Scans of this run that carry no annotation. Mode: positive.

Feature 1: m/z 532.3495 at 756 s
431.2563/23 | 487.3162/100 | 515.3761/26

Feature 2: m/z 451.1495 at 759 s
156.0847/2 | 268.3022/3 | 339.0770/3 | 353.1267/2 | 363.2404/3 | 366.1331/2 | 387.0862/15 | 391.3581/7 | 394.0352/14 | 395.1005/100 | 405.2235/3 | 406.1439/17 | 407.3619/2 | 408.2154/21 | 409.1433/5 | 410.1656/94 | 424.3491/2 | 426.1384/4 | 428.0585/6 | 429.3358/3 | 433.2220/31 | 434.1870/6 | 439.0928/2

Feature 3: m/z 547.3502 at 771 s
362.4306/2 | 371.2221/2 | 415.3559/2 | 419.1914/2 | 462.8476/4 | 483.9515/2 | 487.2421/100 | 488.0428/9 | 490.9566/5 | 503.2308/3 | 512.4004/3 | 515.2260/3 | 519.9266/4 | 529.3105/14 | 530.4186/6 | 538.7268/6

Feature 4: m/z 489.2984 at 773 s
133.0847/3 | 319.1064/6 | 320.1087/13 | 321.1115/12 | 375.1671/13 | 376.1711/65 | 377.1738/100 | 432.2304/4 | 433.1476/4 | 433.2352/16

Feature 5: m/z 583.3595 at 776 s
175.0550/5 | 201.0490/10 | 215.0853/5 | 246.2055/5 | 283.0848/10 | 329.0916/5 | 337.1997/5 | 357.1660/6 | 370.2798/7 | 436.3405/4 | 463.3459/5 | 466.5156/7 | 471.1669/5 | 481.8647/10 | 483.7032/4 | 499.1613/8 | 506.4482/7 | 520.1078/6 | 521.1244/10 | 523.0474/6 | 523.9338/11 | 525.2747/100 | 535.4587/5 | 539.3152/12 | 541.4150/12 | 543.4612/13 | 551.3071/11 | 559.5050/4 | 560.8675/6 | 565.1989/32 | 566.2820/16 | 568.9158/11 | 571.5302/45 | 572.7895/7 | 575.1801/35 | 581.1282/4

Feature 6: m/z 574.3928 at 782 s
261.0936/8 | 329.2404/7 | 343.1642/10 | 367.4030/6 | 387.2650/6 | 389.3132/5 | 405.2673/5 | 416.2039/4 | 431.2498/15 | 433.4434/6 | 457.3605/5 | 458.2790/5 | 460.2220/4 | 485.7293/6 | 487.2801/100 | 490.1345/5 | 496.1671/5 | 497.3800/4 | 500.2763/7 | 501.3529/4 | 511.2023/7 | 513.2011/6 | 514.0128/16 | 515.1959/21 | 517.0482/31 | 518.1555/10 | 529.0444/5 | 530.5093/6 | 536.8686/7 | 538.1678/6 | 539.4498/13 | 555.7166/13 | 556.5088/45 | 557.3616/81 | 558.2802/5 | 562.1323/34

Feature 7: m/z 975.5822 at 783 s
319.1042/10 | 320.1095/7 | 375.1678/100 | 376.1710/100 | 377.1735/33 | 431.2285/31 | 432.2322/39 | 433.2354/19 | 487.2943/4 | 488.2928/7 | 489.2963/5 | 531.2572/4

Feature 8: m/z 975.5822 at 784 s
262.9530/7 | 264.0959/3 | 319.0554/11 | 320.0831/10 | 375.1339/38 | 376.1042/45 | 377.1703/16 | 431.2307/36 | 432.2072/44 | 433.2802/15 | 487.2859/68 | 488.3143/100 | 489.2803/59 | 531.2087/2

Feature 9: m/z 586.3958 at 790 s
193.1074/3 | 298.1009/4 | 311.2607/5 | 362.2597/3 | 386.2425/3 | 397.2351/8 | 414.2675/3 | 415.3944/3 | 424.4461/3 | 431.3774/14 | 432.4499/4 | 441.3757/5 | 455.4137/5 | 487.2850/54 | 493.3124/5 | 502.1949/5 | 511.3773/3 | 523.2667/3 | 525.2776/21 | 526.2737/100 | 527.4017/19 | 528.3655/15 | 531.2841/8 | 540.3679/3 | 541.4365/4 | 545.3491/24 | 547.3079/16 | 550.1239/3 | 552.4231/6 | 561.0206/5 | 566.0047/6 | 568.4642/23 | 569.4271/72 | 570.1737/5 | 577.0335/3 | 577.9249/3

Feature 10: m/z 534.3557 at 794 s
194.9981/2 | 320.1096/6 | 321.1122/5 | 375.1691/18 | 376.1712/83 | 377.1737/100 | 431.2252/4 | 432.2322/33 | 433.2355/84 | 488.2945/3 | 489.2974/25 | 534.3538/3

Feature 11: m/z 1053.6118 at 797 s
358.7085/10 | 468.1829/17 | 531.2820/16 | 545.4698/16 | 551.2783/10 | 584.4625/22 | 585.3873/79 | 586.1832/9 | 592.4136/7 | 693.2915/5 | 738.4458/13 | 760.9110/24 | 771.6714/32 | 782.5831/10 | 817.8147/5 | 886.3486/10 | 901.3550/29 | 919.6346/6 | 965.1417/12 | 972.8794/23 | 985.3633/31 | 993.8585/34 | 996.3988/15 | 997.6165/100 | 1005.2111/11 | 1006.2372/26 | 1007.5773/14 | 1008.3063/30 | 1010.1017/26 | 1017.4171/23 | 1035.6060/17 | 1037.0260/17 | 1039.7466/9 | 1045.8623/26

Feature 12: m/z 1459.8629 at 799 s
300.0945/17 | 483.7655/10 | 494.4429/13 | 608.8303/10 | 672.2349/10 | 674.2971/22 | 746.2872/17 | 835.9811/12 | 853.7942/11 | 881.6218/15 | 973.3911/17 | 999.3000/16 | 1025.4102/20 | 1029.0258/10 | 1037.2275/10 | 1047.5594/47 | 1203.6826/15 | 1205.8618/20 | 1238.7424/28 | 1241.1666/20 | 1259.7356/19 | 1272.4767/35 | 1287.2806/21 | 1354.4315/21 | 1360.2341/62 | 1376.7561/12 | 1379.2511/18 | 1396.3821/32 | 1399.0095/22 | 1399.8265/13 | 1416.9530/32 | 1424.1663/34 | 1434.7787/12 | 1440.8549/24 | 1441.7079/36 | 1450.4301/100

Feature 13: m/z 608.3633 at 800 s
112.1320/12 | 179.0528/5 | 243.8704/4 | 267.2726/19 | 283.0886/6 | 330.0981/7 | 333.1089/11 | 353.2116/19 | 397.2874/19 | 431.1040/17 | 442.7053/8 | 448.4382/13 | 452.0562/10 | 506.4666/14 | 521.0905/22 | 522.9647/28 | 528.1658/22 | 533.6238/9 | 534.5527/22 | 535.8785/12 | 545.3209/13 | 546.0181/7 | 546.6409/15 | 548.2445/12 | 549.2157/12 | 550.2905/48 | 552.2278/34 | 564.3629/18 | 565.4592/8 | 566.2819/11 | 585.1796/20 | 589.4172/6 | 590.0704/25 | 591.3525/100 | 592.4135/9 | 595.0670/12

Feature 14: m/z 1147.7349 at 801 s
416.6572/38 | 425.1081/26 | 432.0137/15 | 471.7964/38 | 486.3427/23 | 493.8532/26 | 494.5564/23 | 542.1401/42 | 548.4373/83 | 616.1337/15 | 624.3145/16 | 661.5279/68 | 685.6833/25 | 754.0770/17 | 791.7472/18 | 843.3694/27 | 845.8744/17 | 908.2957/19 | 973.8920/24 | 1044.3339/25 | 1059.8074/36 | 1060.5192/31 | 1061.3163/33 | 1080.0297/15 | 1085.5621/63 | 1087.4718/56 | 1090.7441/48 | 1100.3113/39 | 1104.6326/50 | 1113.2631/100 | 1119.5505/62 | 1122.1473/36 | 1129.5435/100 | 1130.5564/45 | 1132.8220/27 | 1145.3525/21

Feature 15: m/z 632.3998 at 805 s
127.9775/6 | 146.0048/32 | 248.1008/4 | 293.2334/3 | 426.0833/3 | 444.3472/3 | 450.2337/2 | 470.3099/2 | 503.8758/2 | 508.3819/2 | 515.4603/3 | 532.6204/6 | 535.2733/3 | 543.3098/2 | 545.2867/6 | 547.1749/43 | 555.2601/4 | 558.2576/10 | 560.3104/7 | 572.4314/6 | 573.5394/2 | 574.4078/14 | 576.1881/7 | 584.3730/3 | 586.2142/7 | 587.4642/3 | 588.4092/9 | 589.2575/3 | 597.3350/5 | 600.2803/4 | 612.9991/6 | 614.3730/100 | 615.2742/22 | 616.1479/3 | 623.4456/5 | 626.2067/7

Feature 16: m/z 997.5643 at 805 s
131.9332/6 | 281.7118/5 | 298.7870/6 | 319.0907/9 | 348.9771/5 | 375.1492/13 | 504.6837/6 | 509.2721/51 | 510.2758/100 | 511.2779/49 | 531.2546/18 | 583.0009/5 | 689.0500/5 | 719.0609/6 | 744.9441/6 | 789.6898/6 | 924.8537/5

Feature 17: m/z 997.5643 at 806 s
509.3272/49 | 510.3224/100 | 511.3335/50 | 531.2140/2 | 880.1663/2 | 895.3304/3 | 912.6960/2 | 937.2523/2 | 940.5050/4 | 941.6061/3 | 953.2169/3 | 979.4448/4 | 980.4573/3

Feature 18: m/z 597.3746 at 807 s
154.8113/22 | 271.1921/17 | 276.2766/15 | 277.0787/17 | 285.1177/48 | 295.3457/43 | 310.8109/24 | 323.0099/26 | 327.4076/29 | 354.1614/15 | 397.1751/39 | 409.3149/37 | 417.4451/29 | 429.3499/42 | 438.6601/38 | 451.0806/30 | 458.2765/14 | 469.5057/27 | 487.3757/21 | 489.5147/82 | 501.1072/23 | 510.3565/57 | 523.4208/32 | 534.3425/14 | 537.9661/24 | 540.0637/15 | 541.1821/37 | 552.6583/82 | 561.3373/42 | 567.0617/76 | 570.4542/15 | 579.1786/100 | 582.4418/35 | 587.8700/45 | 589.2794/26 | 590.3497/15

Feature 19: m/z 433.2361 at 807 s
98.9832/100 | 147.1153/3 | 208.9505/23 | 210.9474/27 | 212.9446/3 | 244.9943/7 | 320.9161/5 | 321.0248/3 | 322.9124/4 | 377.0869/6 | 377.1740/4

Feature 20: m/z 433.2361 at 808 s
208.8707/3 | 211.0158/5 | 279.1534/5 | 318.9473/4 | 320.8931/46 | 322.8962/28 | 375.2948/2 | 376.1616/32 | 377.1469/100

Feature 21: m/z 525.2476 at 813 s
123.0782/11 | 165.9759/5 | 184.0551/5 | 191.7809/5 | 223.0944/4 | 227.0242/7 | 246.0039/4 | 271.1556/15 | 311.3852/2 | 345.9990/5 | 353.2778/21 | 367.1844/15 | 382.9346/5 | 385.2534/5 | 393.2198/40 | 397.1826/9 | 413.2284/4 | 429.0945/7 | 451.9319/5 | 465.3198/11 | 469.1871/100 | 470.3394/5 | 488.8371/5 | 495.1320/9 | 506.7913/29 | 507.4121/5 | 508.1511/17 | 513.1248/4 | 516.4169/46

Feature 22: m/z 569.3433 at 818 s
183.9387/3 | 199.9869/3 | 203.2140/3 | 221.0845/3 | 256.1180/2 | 297.2592/3 | 371.2383/2 | 392.9030/11 | 398.3174/6 | 435.0639/3 | 439.3289/3 | 448.9427/2 | 453.3408/3 | 457.1801/3 | 467.1729/6 | 477.2455/7 | 484.0460/3 | 493.4483/3 | 495.5043/3 | 496.9789/3 | 503.6630/3 | 509.0237/10 | 510.5164/25 | 511.3432/100 | 513.2771/14 | 514.3029/3 | 525.8619/2 | 527.1848/4 | 528.1069/2 | 533.3513/4 | 538.4841/5 | 548.0950/6 | 551.3369/11 | 552.1940/10 | 560.3647/41 | 560.9715/19

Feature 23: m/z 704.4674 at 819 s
242.7524/6 | 325.3258/8 | 371.1108/8 | 376.2726/6 | 396.1082/10 | 509.5553/23 | 510.2554/100 | 513.3115/6 | 519.5620/11 | 523.3125/5 | 531.3704/21 | 532.3794/8 | 545.3633/30 | 546.1757/5 | 547.2438/8 | 551.9741/9 | 563.7704/6 | 573.5365/7 | 588.5938/5 | 606.8842/10 | 629.1957/6 | 631.1302/9 | 642.4857/11 | 644.7489/19 | 645.4797/12 | 646.2050/16 | 649.2842/15 | 660.6893/6 | 661.3796/10 | 668.3217/7 | 669.3583/9 | 673.3123/17 | 677.0369/6 | 686.3449/28 | 687.5190/51 | 694.9518/5

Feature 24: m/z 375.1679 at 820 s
263.0438/47 | 319.1055/100 | 375.1678/56

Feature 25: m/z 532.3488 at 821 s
195.0004/7 | 319.1054/3 | 320.1053/3 | 339.2839/2 | 375.1680/43 | 376.1712/100 | 431.2291/22 | 432.2324/92 | 487.2925/2 | 488.2945/39

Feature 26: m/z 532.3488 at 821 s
431.2666/7 | 432.2475/20 | 487.3511/19 | 488.3112/100

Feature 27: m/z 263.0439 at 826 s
81.1044/6 | 141.1583/7 | 148.9680/11 | 169.0265/3 | 183.0884/3 | 184.0920/4 | 194.1276/4 | 203.1471/3 | 217.1130/13 | 218.9148/6 | 221.9675/3 | 227.1991/3 | 245.2106/100 | 246.1290/5

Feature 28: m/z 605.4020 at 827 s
265.0728/6 | 509.3051/7 | 529.2215/3 | 531.5712/2 | 545.2111/5 | 546.3486/16 | 547.3423/100 | 549.1489/5 | 550.1649/2 | 562.3668/10 | 587.3976/7

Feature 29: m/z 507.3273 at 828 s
123.9997/7 | 174.9693/6 | 195.0006/39 | 238.9775/8 | 288.9696/8 | 313.2687/20 | 345.3205/7 | 372.0840/7 | 375.1597/12 | 376.1742/22 | 377.1740/76 | 378.1764/100 | 382.0310/6 | 395.7024/6 | 433.2375/18 | 434.2388/49 | 455.8578/7 | 467.5584/7

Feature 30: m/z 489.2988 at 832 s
319.1057/6 | 320.1091/20 | 321.1116/21 | 375.1724/7 | 376.1717/62 | 377.1739/100 | 431.2192/3 | 432.2264/4 | 433.2346/10

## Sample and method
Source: Homo sapiens
Acquired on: LTQ Orbitrap Velos
Treatment: pandemic H1N1 influenza virus (Cal04)
Method: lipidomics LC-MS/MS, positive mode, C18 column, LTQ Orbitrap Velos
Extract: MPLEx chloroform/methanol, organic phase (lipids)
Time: 24 h
Material: cultured lung cells, lipid extract
Strain: Calu-3
Title: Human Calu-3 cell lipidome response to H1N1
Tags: omics, lipidomics, H7N9
